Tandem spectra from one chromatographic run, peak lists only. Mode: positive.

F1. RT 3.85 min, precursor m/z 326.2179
- TALL [>30%]: 105.0714, 147.0803
- MEDIUM [10-30%]: 103.0574, 107.0494, 108.0525, 119.0892, 129.0681, 148.0806, 162.1296, 319.9142

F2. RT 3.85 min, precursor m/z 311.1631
- TALL [>30%]: 112.1120, 147.0800, 180.0804, 212.0518
- MEDIUM [10-30%]: 105.0707, 107.0494, 179.0712, 181.0834, 236.0520, 237.0602

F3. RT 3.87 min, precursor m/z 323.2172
- TALL [>30%]: 142.1234, 182.0964
- MEDIUM [10-30%]: 165.0679
- SHORT [<10%]: 98.0946, 129.8244, 143.1253, 147.0755, 172.0750, 181.0849, 222.0405

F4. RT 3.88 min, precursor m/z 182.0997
- TALL [>30%]: 91.0554, 165.0703, 166.0686, 167.0722, 180.0814, 182.0965
- MEDIUM [10-30%]: 115.0531, 152.0662, 164.0600, 168.0779

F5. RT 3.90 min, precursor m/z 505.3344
- TALL [>30%]: 385.2460, 429.2725, 430.2748
- MEDIUM [10-30%]: 346.1996, 386.2466, 399.2596, 422.2516, 460.2872, 461.2957, 487.3136

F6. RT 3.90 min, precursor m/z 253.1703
- TALL [>30%]: 135.0660, 163.0976, 185.1111, 187.0719, 189.0893, 213.0881, 228.0990, 230.1155, 240.0956, 242.1143

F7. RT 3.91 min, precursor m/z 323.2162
- TALL [>30%]: 142.1240, 182.0949
- MEDIUM [10-30%]: 73.9377, 98.0937, 125.9912, 143.1263, 161.0959, 164.1404, 167.0745, 183.1033

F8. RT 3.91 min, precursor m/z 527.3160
- TALL [>30%]: 144.0667, 161.0923, 179.9591, 306.7738, 309.1209, 339.3456, 382.1956, 502.1749, 509.2890, 524.2853

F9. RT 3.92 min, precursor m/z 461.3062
- TALL [>30%]: 195.0406, 235.1472, 259.1578, 302.1689, 311.0064, 317.1897, 347.2049, 372.2420, 385.2360, 461.3010

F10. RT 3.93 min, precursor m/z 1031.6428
- TALL [>30%]: 527.3024, 528.3032
- MEDIUM [10-30%]: 348.1310, 505.3192, 527.1552, 609.6508
- SHORT [<10%]: 133.9798, 412.4557, 495.1833, 518.8848

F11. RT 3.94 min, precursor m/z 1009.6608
- TALL [>30%]: 505.3232, 506.3344, 665.2391
- MEDIUM [10-30%]: 516.1003, 527.9918, 665.9528, 752.7889, 763.9755, 801.7286, 896.2474

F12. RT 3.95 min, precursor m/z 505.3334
- TALL [>30%]: 385.2462, 429.2716, 430.2729
- MEDIUM [10-30%]: 346.1984, 348.2095, 386.2468, 399.2602, 431.2548, 443.2871, 487.3144

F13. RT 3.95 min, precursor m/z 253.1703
- TALL [>30%]: 108.0648, 148.0743, 163.0960, 188.0770, 189.0879, 211.8656, 228.0978, 233.1065, 241.1231, 242.1180

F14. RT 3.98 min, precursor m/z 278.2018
- TALL [>30%]: 111.0663
- MEDIUM [10-30%]: 100.9927, 108.0834, 134.0166, 134.0972, 136.0681, 137.0884, 151.0970, 152.0994, 249.0122

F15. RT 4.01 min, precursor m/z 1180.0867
- TALL [>30%]: 259.0556, 943.9908
- MEDIUM [10-30%]: 76.0003, 217.2239, 258.8310, 260.0602, 330.1474, 407.8408, 896.1705, 914.8803

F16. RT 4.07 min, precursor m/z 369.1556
- TALL [>30%]: 112.1122, 152.1448
- MEDIUM [10-30%]: 113.1209, 123.0045, 150.1205, 158.9775, 159.9879, 160.9732, 183.1818, 369.1541

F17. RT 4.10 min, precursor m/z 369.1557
- TALL [>30%]: 112.1168, 132.9820, 145.0071, 180.0820, 212.0485, 241.7919, 317.2004, 334.2139, 338.1185, 341.2254

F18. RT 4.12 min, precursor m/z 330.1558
- TALL [>30%]: 123.0608, 124.0629, 135.0596, 147.0630, 151.0385, 161.0782, 163.0913, 192.1178, 193.1236
- MEDIUM [10-30%]: 133.0465

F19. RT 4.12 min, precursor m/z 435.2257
- TALL [>30%]: 123.0238, 243.0923
- MEDIUM [10-30%]: 93.0163, 96.0349, 159.0904, 175.0884, 206.8953, 244.0906, 361.3560, 417.0650

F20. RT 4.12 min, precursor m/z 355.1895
- TALL [>30%]: 112.1104, 179.0693, 180.0815, 212.0526, 223.0340, 236.0591, 237.0619, 238.0598, 280.1143, 355.1873

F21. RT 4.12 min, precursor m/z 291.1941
- TALL [>30%]: 91.0560, 105.0715, 133.0660, 150.0914
- MEDIUM [10-30%]: 92.0569, 128.0639, 148.1105, 151.0953, 282.1878, 283.1935

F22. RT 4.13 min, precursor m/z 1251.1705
- TALL [>30%]: 330.1500, 331.1521
- MEDIUM [10-30%]: 192.1170
- SHORT [<10%]: 107.9636, 152.0457, 184.0026, 277.0300, 279.9195, 547.1935, 837.6896

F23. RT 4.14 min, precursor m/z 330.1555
- TALL [>30%]: 109.0432, 123.0546, 135.0569, 148.0720, 151.0399, 163.0898, 192.1198, 330.1519
- MEDIUM [10-30%]: 124.0712, 136.0631

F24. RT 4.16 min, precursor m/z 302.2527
- TALL [>30%]: 98.0976
- MEDIUM [10-30%]: 99.1002, 117.0720, 200.0730
- SHORT [<10%]: 59.8967, 96.0855, 96.9184, 150.0325, 182.0691, 302.2486

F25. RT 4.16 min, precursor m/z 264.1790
- TALL [>30%]: 155.0858, 191.0866, 192.0886, 205.1036, 231.1143
- MEDIUM [10-30%]: 128.0616, 160.9735, 178.0777, 203.0836, 219.1053

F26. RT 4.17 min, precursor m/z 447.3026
- TALL [>30%]: 100.0828, 121.0651, 132.1226, 141.1079, 168.0236, 247.9270, 267.1353, 285.3329, 296.1625, 379.1433

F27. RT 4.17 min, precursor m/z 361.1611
- TALL [>30%]: 112.9352, 155.9653, 189.0035, 229.0375, 283.1251, 301.0972, 342.7821, 343.1418, 344.1456, 361.1630

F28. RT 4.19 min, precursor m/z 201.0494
- TALL [>30%]: 165.0697, 166.0746
- SHORT [<10%]: 48.9485, 64.0275, 115.0595, 128.0663, 130.9700, 135.0696, 156.0848, 170.0677

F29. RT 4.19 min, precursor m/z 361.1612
- TALL [>30%]: 257.0744, 343.1460
- MEDIUM [10-30%]: 99.0403, 186.0630, 243.0536, 245.1399, 271.1036, 283.0862, 325.1384, 344.1482

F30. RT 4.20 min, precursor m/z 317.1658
- TALL [>30%]: 165.0701, 166.0775, 201.0480, 203.0429
- MEDIUM [10-30%]: 166.1099, 167.0806, 202.0444, 222.0438, 241.0530
- SHORT [<10%]: 239.0610

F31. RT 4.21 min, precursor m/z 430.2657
- TALL [>30%]: 121.0650, 149.0958
- MEDIUM [10-30%]: 89.9477, 91.0546, 150.1034, 166.0609
- SHORT [<10%]: 104.9388, 106.0447, 119.1544, 212.0628

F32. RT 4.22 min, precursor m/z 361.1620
- TALL [>30%]: 161.0518, 257.0730, 343.1445
- MEDIUM [10-30%]: 113.9867, 229.0390, 241.0495, 253.0646, 258.0758, 283.0897, 301.0958

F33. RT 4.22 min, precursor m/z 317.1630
- TALL [>30%]: 166.0780
- MEDIUM [10-30%]: 133.0691, 157.0184, 167.0729, 181.0782, 182.0738, 198.0848, 201.0449, 206.1000, 239.2853

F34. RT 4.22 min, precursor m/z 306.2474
- TALL [>30%]: 105.0694, 137.0054, 159.9222, 178.0737, 180.0814, 212.0512, 224.1422, 236.0563, 237.0622, 244.1184

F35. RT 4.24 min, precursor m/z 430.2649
- TALL [>30%]: 121.0652, 149.0957
- MEDIUM [10-30%]: 121.0214, 150.1044, 165.0594, 374.0951
- SHORT [<10%]: 67.0483, 116.1087, 227.1349, 321.0615

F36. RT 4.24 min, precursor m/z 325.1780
- TALL [>30%]: 105.0725, 110.9725, 112.0549, 131.0610, 133.1027, 161.0977, 162.0977, 180.0757, 212.0486, 325.1757

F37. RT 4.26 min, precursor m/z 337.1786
- TALL [>30%]: 147.0793, 175.1071, 180.0784, 212.0531
- MEDIUM [10-30%]: 143.0841, 146.0729, 152.0630, 179.0700, 250.0691, 275.2276

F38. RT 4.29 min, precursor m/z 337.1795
- TALL [>30%]: 110.0918, 124.1107, 146.1576, 179.0731, 180.0816, 181.0813, 212.0532, 237.0580, 250.0676
- MEDIUM [10-30%]: 105.0667

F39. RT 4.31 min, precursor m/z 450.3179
- TALL [>30%]: 197.0960, 223.0746, 224.0809, 296.1641
- MEDIUM [10-30%]: 182.0733, 195.0772, 199.0719, 225.0858, 228.0769, 297.1648

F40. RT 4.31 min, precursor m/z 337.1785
- TALL [>30%]: 180.0795, 212.0531, 236.0508
- MEDIUM [10-30%]: 181.0815, 213.0552, 237.0613, 250.0704, 251.0709, 278.1010, 280.1166

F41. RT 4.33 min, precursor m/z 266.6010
- TALL [>30%]: 119.0732, 132.0790, 136.0772, 146.0969, 158.9776, 160.9711, 174.0929, 177.1022, 192.1019, 217.1332

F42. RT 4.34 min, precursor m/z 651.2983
- TALL [>30%]: 221.0809, 365.1721, 395.1936, 413.1951, 594.0995
- MEDIUM [10-30%]: 163.0789, 190.0840, 346.1439, 364.1751, 414.2286

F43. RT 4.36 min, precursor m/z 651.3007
- TALL [>30%]: 190.0846, 221.0804, 395.1979, 413.1984
- MEDIUM [10-30%]: 169.9201, 193.0897, 236.1280, 382.1840, 414.2123, 633.2837

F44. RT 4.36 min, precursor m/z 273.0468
- TALL [>30%]: 238.0697
- MEDIUM [10-30%]: 46.9121, 130.9654, 130.9836, 167.0679, 168.0882, 171.1000, 203.9742, 226.0894, 237.0678

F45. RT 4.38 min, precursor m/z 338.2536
- TALL [>30%]: 146.0705, 147.0802, 175.1109
- MEDIUM [10-30%]: 105.0697, 131.0493, 132.0586, 145.0635, 180.0829, 212.0537, 261.0967

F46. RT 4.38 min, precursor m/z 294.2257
- TALL [>30%]: 91.0577, 131.0849
- MEDIUM [10-30%]: 74.9577, 102.0497, 105.0680, 107.0515, 116.0613, 129.0297, 129.0716, 206.9497

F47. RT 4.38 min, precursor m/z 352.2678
- TALL [>30%]: 105.0735, 147.0802, 189.1308
- MEDIUM [10-30%]: 107.0433, 126.0561, 128.0594, 133.0601, 146.0780, 209.1400, 334.2104

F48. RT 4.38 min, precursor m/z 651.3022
- TALL [>30%]: 221.0811, 251.1214, 279.1275, 363.1698, 395.2053, 413.2107, 414.2154
- MEDIUM [10-30%]: 147.0443, 175.0405, 249.1572

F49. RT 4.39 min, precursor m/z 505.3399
- TALL [>30%]: 505.3351
- MEDIUM [10-30%]: 165.2004, 200.9468, 248.9530, 307.0773, 385.2601, 408.0220, 414.2326, 462.4984, 495.7909

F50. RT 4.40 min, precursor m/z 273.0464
- TALL [>30%]: 181.0789, 238.0739
- MEDIUM [10-30%]: 91.0384, 111.0105, 123.1525, 143.0939, 145.0481, 159.9553, 167.0733, 175.1066

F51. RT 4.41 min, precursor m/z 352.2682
- TALL [>30%]: 51.0283, 98.0919, 105.0696, 147.0798, 161.0977, 189.1258, 314.8798
- MEDIUM [10-30%]: 107.0475, 162.0933, 307.9607

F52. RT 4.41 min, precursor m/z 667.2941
- TALL [>30%]: 221.0815
- MEDIUM [10-30%]: 111.0482, 205.1016, 205.1244, 213.1050, 222.0839, 346.0072, 382.8501, 452.9778, 636.2419

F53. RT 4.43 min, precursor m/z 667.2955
- TALL [>30%]: 221.0777
- MEDIUM [10-30%]: 124.0552, 162.0563, 176.0717, 190.0791, 199.0947, 222.0869, 339.2248, 429.2062, 667.2965

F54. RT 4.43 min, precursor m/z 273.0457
- TALL [>30%]: 180.9231, 194.0832, 237.0679, 238.0749
- MEDIUM [10-30%]: 91.0478, 106.0674, 127.0165, 167.0706, 192.1028, 220.0709

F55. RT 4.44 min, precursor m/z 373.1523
- TALL [>30%]: 180.0783, 212.0542, 223.0459, 236.0536, 237.0607, 280.1116
- MEDIUM [10-30%]: 94.8585, 199.0414, 224.0543, 273.9248

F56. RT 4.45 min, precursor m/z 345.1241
- TALL [>30%]: 210.0510, 245.0198
- MEDIUM [10-30%]: 211.0513, 212.0385, 246.0229, 247.0154
- SHORT [<10%]: 165.0679, 209.0424, 213.0429, 214.0403

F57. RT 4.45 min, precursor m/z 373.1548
- TALL [>30%]: 180.0809, 212.0528
- MEDIUM [10-30%]: 179.0784, 181.0839, 213.0558, 236.0548, 237.0588, 251.0899, 280.1147, 373.1532

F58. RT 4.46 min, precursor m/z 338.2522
- TALL [>30%]: 146.0716, 147.0804, 175.1133
- MEDIUM [10-30%]: 82.0737, 105.0702, 129.0682, 133.1772, 147.1312, 154.1686, 176.1078

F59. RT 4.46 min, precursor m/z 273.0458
- TALL [>30%]: 238.0704
- MEDIUM [10-30%]: 91.9273, 139.0117, 142.0529, 185.1139, 198.9375, 225.0671, 228.9564, 237.0632, 239.0864

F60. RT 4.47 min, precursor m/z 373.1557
- TALL [>30%]: 180.0801, 212.0532, 237.0554
- MEDIUM [10-30%]: 131.0886, 179.0723, 202.1108, 213.0562, 215.0561, 223.0432, 280.1159

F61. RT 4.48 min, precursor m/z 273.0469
- TALL [>30%]: 238.0739
- MEDIUM [10-30%]: 98.9988, 130.0269, 153.0242, 154.0658, 193.0511, 193.0755, 194.0810, 237.0657, 239.0775

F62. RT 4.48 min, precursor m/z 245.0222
- TALL [>30%]: 165.0689, 178.0787, 209.0431, 210.0476
- MEDIUM [10-30%]: 177.0980, 200.9499, 208.0345, 211.0645, 212.0444, 245.0193

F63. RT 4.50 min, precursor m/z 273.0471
- TALL [>30%]: 238.0725
- MEDIUM [10-30%]: 91.0411, 164.0468, 167.0701, 181.0768, 182.0574, 193.0581, 193.0740, 210.0709, 239.0765

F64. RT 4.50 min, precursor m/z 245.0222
- TALL [>30%]: 165.0669, 166.0783, 209.0425, 210.0486, 212.0383
- MEDIUM [10-30%]: 108.0009, 160.1063, 169.0884, 174.1281, 205.9975

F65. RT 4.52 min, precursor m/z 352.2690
- TALL [>30%]: 147.0806, 189.1286
- MEDIUM [10-30%]: 48.9861, 62.9822, 102.0235, 103.0615, 133.1037, 161.0984, 190.1354, 246.1348

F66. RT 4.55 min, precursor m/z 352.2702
- TALL [>30%]: 147.0806, 189.1284
- MEDIUM [10-30%]: 105.0728, 146.0706, 161.0975, 190.1295
- SHORT [<10%]: 132.0534, 133.0612, 157.0742, 164.1436

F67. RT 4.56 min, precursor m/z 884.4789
- TALL [>30%]: 250.1796, 251.1816
- MEDIUM [10-30%]: 97.0086, 197.0637, 290.9885, 302.0891, 478.0917, 593.2266, 657.2786, 668.7448

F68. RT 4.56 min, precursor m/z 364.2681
- TALL [>30%]: 132.0928, 141.9934, 159.0790, 160.0816, 201.1272, 324.8957
- MEDIUM [10-30%]: 74.0078, 107.0514, 144.0547, 159.0099

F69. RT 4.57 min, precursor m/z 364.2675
- TALL [>30%]: 159.0793, 160.0822, 201.1280
- MEDIUM [10-30%]: 147.9579, 161.0923, 203.1222, 222.1859, 228.0267, 231.0359, 280.0825

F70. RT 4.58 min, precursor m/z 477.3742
- TALL [>30%]: 250.1787, 251.1756
- MEDIUM [10-30%]: 98.0602, 139.1595, 175.1273, 179.0711, 196.0537, 238.0801, 249.9022, 475.2849

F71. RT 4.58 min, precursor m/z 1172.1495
- TALL [>30%]: 251.1232, 251.1781
- MEDIUM [10-30%]: 123.9421, 137.0241, 250.1746, 252.1362, 452.8415, 498.1422, 943.9349, 952.2783

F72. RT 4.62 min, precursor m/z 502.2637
- TALL [>30%]: 310.1388, 319.1743, 328.1484, 329.1599, 484.2423
- MEDIUM [10-30%]: 149.1295, 240.0997, 248.1024, 449.1475, 480.1658

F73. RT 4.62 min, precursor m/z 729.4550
- TALL [>30%]: 250.1773, 502.2559
- MEDIUM [10-30%]: 251.1811, 503.2592
- SHORT [<10%]: 82.9052, 173.8445, 252.1787, 318.1830, 328.1522, 484.2328

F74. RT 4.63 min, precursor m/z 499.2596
- TALL [>30%]: 328.1519
- MEDIUM [10-30%]: 146.0612, 248.1048, 310.1423, 362.1286, 393.1852, 411.2037, 418.1805, 484.2455, 485.2499

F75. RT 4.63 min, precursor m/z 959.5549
- TALL [>30%]: 444.2535, 462.2617, 480.2723
- MEDIUM [10-30%]: 120.0830, 378.2011, 416.2558, 426.2368, 445.2549, 463.2646, 481.2746

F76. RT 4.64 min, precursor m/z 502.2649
- TALL [>30%]: 328.1510, 329.1560, 484.2429
- MEDIUM [10-30%]: 141.0687, 310.1371, 362.1273, 393.1822, 411.1993, 419.2082, 485.2467

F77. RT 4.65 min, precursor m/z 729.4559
- TALL [>30%]: 250.1774, 251.1805, 502.2561
- MEDIUM [10-30%]: 503.2595
- SHORT [<10%]: 120.0163, 310.1448, 328.1449, 441.6750, 484.2472, 504.2698

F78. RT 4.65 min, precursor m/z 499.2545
- TALL [>30%]: 145.0992, 310.1472, 328.1488, 484.2433
- MEDIUM [10-30%]: 248.1025, 329.1501, 362.1289, 418.2000, 452.1788, 470.1890

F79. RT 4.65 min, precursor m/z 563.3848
- TALL [>30%]: 294.0523, 300.1691, 328.1451, 362.1232, 381.2974, 456.2060, 502.2535, 503.2585, 520.2527, 536.2264

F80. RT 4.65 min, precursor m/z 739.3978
- TALL [>30%]: 169.1012, 416.2691, 444.2546, 462.2656, 463.2583, 480.2718, 518.2184, 520.2150, 536.2328, 537.2336

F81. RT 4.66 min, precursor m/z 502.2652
- TALL [>30%]: 328.1495, 484.2413
- MEDIUM [10-30%]: 119.0866, 120.0774, 240.0965, 310.1334, 329.1512, 393.1993, 419.1988, 485.2421

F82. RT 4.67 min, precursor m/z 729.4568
- TALL [>30%]: 250.1777, 251.1799, 502.2542
- MEDIUM [10-30%]: 503.2579
- SHORT [<10%]: 175.1143, 328.1456, 480.2880, 484.2498, 504.2512, 522.2822

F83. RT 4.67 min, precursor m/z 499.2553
- TALL [>30%]: 310.1441, 328.1504, 329.1507, 484.2451
- MEDIUM [10-30%]: 155.0883, 362.1315, 380.1361, 393.1855, 456.2661, 466.2466

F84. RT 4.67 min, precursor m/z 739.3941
- TALL [>30%]: 120.0794, 444.2578, 462.2656, 480.2705, 500.2153, 518.2230, 519.2261, 536.2334, 537.2404
- MEDIUM [10-30%]: 474.2307

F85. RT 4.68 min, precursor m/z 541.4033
- TALL [>30%]: 502.2530
- MEDIUM [10-30%]: 159.0804, 179.0765, 186.0004, 307.1227, 328.1518, 393.1814, 484.2275, 484.2554, 503.2645

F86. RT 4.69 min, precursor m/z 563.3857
- TALL [>30%]: 155.0497, 362.1247, 434.1577, 456.2239, 502.2502, 503.2554, 506.4081, 518.2066, 536.2292, 561.7593

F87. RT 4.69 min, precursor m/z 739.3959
- TALL [>30%]: 426.2442, 435.1743, 444.2569, 462.2649, 470.1864, 472.2083, 518.2221, 519.2262, 536.2317, 537.2386

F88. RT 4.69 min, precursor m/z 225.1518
- TALL [>30%]: 108.0589, 134.0953, 139.0423, 165.1315, 171.1019, 177.0921, 195.1001, 196.1152, 210.1253, 225.1481

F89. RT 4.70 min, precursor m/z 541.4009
- TALL [>30%]: 502.2529
- MEDIUM [10-30%]: 162.0893, 165.1494, 242.1482, 248.1029, 276.9506, 279.1842, 333.0945, 349.1462, 496.2123

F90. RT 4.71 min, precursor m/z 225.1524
- TALL [>30%]: 149.0573, 149.0937, 177.0885, 195.1024, 210.1194
- MEDIUM [10-30%]: 121.1011, 123.0797, 133.1061, 150.0964, 168.0813

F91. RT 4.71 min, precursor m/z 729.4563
- TALL [>30%]: 236.0885, 250.1762, 310.1510, 329.1579, 390.9774, 427.1489, 502.2544, 503.2556, 588.7960, 641.7914

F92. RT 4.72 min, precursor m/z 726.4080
- TALL [>30%]: 502.2539, 503.2754
- MEDIUM [10-30%]: 161.1405, 189.1271, 250.1807, 411.2128, 441.7300, 488.5018, 503.2463, 723.4952

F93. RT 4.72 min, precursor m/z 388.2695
- TALL [>30%]: 155.0869, 169.1015, 195.0806, 210.1001, 211.1035, 225.1272
- MEDIUM [10-30%]: 194.9965, 197.1340, 199.9946, 226.1268

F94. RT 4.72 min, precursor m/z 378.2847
- TALL [>30%]: 145.0936, 159.0805, 160.0849, 161.0922, 173.0966, 187.1261, 215.1426, 216.1541, 216.1615
- MEDIUM [10-30%]: 145.0594

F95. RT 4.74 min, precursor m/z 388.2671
- TALL [>30%]: 195.0780, 197.1290, 210.1040, 225.1274
- MEDIUM [10-30%]: 81.1083, 131.0019, 195.1159, 196.0864, 207.1119, 226.1278

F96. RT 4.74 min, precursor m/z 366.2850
- TALL [>30%]: 105.0720, 147.0802, 161.0968
- MEDIUM [10-30%]: 133.1037, 146.0348, 146.0717, 164.1518, 175.1012, 203.1431, 219.9224

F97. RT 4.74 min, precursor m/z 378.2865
- TALL [>30%]: 159.0763, 173.0980, 215.1426
- MEDIUM [10-30%]: 129.9765, 131.0839, 160.9863, 190.9102, 227.0811, 241.9964, 295.1944

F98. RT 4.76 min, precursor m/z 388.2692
- TALL [>30%]: 210.1023, 225.1266
- MEDIUM [10-30%]: 105.0714, 169.1021, 173.0906, 195.0814, 196.0846, 198.1389, 207.1177, 226.1271

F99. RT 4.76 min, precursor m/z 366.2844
- TALL [>30%]: 161.0963, 203.1417
- MEDIUM [10-30%]: 56.9397, 60.0801, 121.0914, 129.0681, 162.0981, 164.1404, 174.1042, 204.1503

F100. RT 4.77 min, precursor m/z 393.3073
- TALL [>30%]: 145.0665, 159.0770, 164.1443, 173.0933, 174.1009, 229.1586
- MEDIUM [10-30%]: 132.0917, 147.0856, 155.0866, 187.1119

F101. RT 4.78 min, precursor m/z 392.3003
- TALL [>30%]: 173.0962, 229.1579
- MEDIUM [10-30%]: 105.0684, 145.0635, 145.0963, 147.0814, 159.0818, 174.1010, 187.1065, 230.1635

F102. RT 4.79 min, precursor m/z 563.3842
- TALL [>30%]: 208.9443, 331.2188, 491.0734, 561.3614, 563.3794
- MEDIUM [10-30%]: 164.1404, 247.1193, 346.9959, 429.2363, 548.4463

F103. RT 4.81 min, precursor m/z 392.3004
- TALL [>30%]: 159.0806, 173.0964, 229.1566, 230.1646
- MEDIUM [10-30%]: 145.0646, 164.1418, 174.0993, 200.1127, 201.1595
- SHORT [<10%]: 187.1121

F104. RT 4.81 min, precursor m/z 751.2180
- TALL [>30%]: 387.0981
- MEDIUM [10-30%]: 388.1015, 389.1039, 405.1208, 407.0620, 537.3774, 549.1276, 624.0413, 696.1243
- SHORT [<10%]: 310.1894

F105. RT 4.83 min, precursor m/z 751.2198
- TALL [>30%]: 387.0973
- MEDIUM [10-30%]: 284.1265, 365.1298, 388.0983, 389.0992
- SHORT [<10%]: 261.0453, 336.1708, 405.0645, 407.0497, 421.0864

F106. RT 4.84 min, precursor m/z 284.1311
- TALL [>30%]: 139.0234, 150.9923, 160.0004, 183.0662, 193.0349, 196.1088, 202.0176, 211.0441, 226.1074, 282.2193

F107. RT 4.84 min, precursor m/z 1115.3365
- TALL [>30%]: 387.0979
- MEDIUM [10-30%]: 365.1164, 388.0992, 389.0815
- SHORT [<10%]: 193.1192, 284.1237, 311.2979, 431.0569, 786.1977, 788.1865

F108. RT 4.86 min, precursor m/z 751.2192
- TALL [>30%]: 387.0984, 388.1010
- MEDIUM [10-30%]: 240.1369, 284.1278, 389.0976, 439.0858
- SHORT [<10%]: 267.1259, 344.0323, 365.1193, 421.0760

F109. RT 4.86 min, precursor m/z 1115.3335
- TALL [>30%]: 387.0962
- MEDIUM [10-30%]: 365.1165, 388.0998
- SHORT [<10%]: 240.1380, 284.1249, 285.1328, 366.1181, 389.0947, 785.1996, 803.1842

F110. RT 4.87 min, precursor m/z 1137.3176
- TALL [>30%]: 409.0782
- MEDIUM [10-30%]: 365.1198, 387.1017, 388.1071, 410.0799, 411.0835, 431.0588, 488.0480, 807.1414
- SHORT [<10%]: 682.5737

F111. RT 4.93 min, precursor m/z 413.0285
- TALL [>30%]: 129.0681, 130.0778, 165.0467, 167.0417
- MEDIUM [10-30%]: 115.0517, 125.0155, 127.0090, 128.0600, 166.0477, 192.9451

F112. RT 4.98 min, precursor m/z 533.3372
- TALL [>30%]: 105.0715, 139.0656, 153.0068, 225.2672, 264.1900, 318.1973, 324.1216, 358.1774, 389.9347, 414.9540

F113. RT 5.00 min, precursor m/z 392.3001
- TALL [>30%]: 159.0809, 160.0867, 173.0968, 229.1594
- MEDIUM [10-30%]: 105.0705, 115.0518, 129.0660, 144.0583, 174.1009, 230.1616

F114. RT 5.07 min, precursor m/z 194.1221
- TALL [>30%]: 119.0719, 134.0583, 150.0555, 151.0624, 151.1047, 179.0924, 180.0819
- MEDIUM [10-30%]: 98.9828, 135.0718, 136.9705

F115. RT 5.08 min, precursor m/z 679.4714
- TALL [>30%]: 107.9718, 111.1172, 164.8679, 217.0245, 259.1513, 341.1883, 411.1878, 437.1481, 437.2016, 619.0883

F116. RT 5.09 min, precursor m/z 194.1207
- TALL [>30%]: 96.0194, 121.0325, 134.0599, 150.0538, 151.0614
- MEDIUM [10-30%]: 98.9611, 106.0655, 134.8708, 176.0771, 179.0981

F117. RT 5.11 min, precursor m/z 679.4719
- TALL [>30%]: 162.9799, 221.0868, 223.1127, 409.1929, 509.8445, 617.9406, 666.2982, 676.7370, 677.3378, 677.3857

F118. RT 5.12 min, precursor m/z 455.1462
- TALL [>30%]: 103.0575, 117.0651, 135.0830, 205.1043, 222.1039, 237.1273, 263.1488
- MEDIUM [10-30%]: 210.0997, 224.1216, 323.1169

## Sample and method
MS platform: maXis
Preparation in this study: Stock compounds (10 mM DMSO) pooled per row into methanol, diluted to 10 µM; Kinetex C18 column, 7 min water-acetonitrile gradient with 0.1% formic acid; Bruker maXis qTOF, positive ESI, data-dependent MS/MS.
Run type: standard
Dose: 10 µM
Extract: methanol
Title: NIH Pharmacologically Active Library
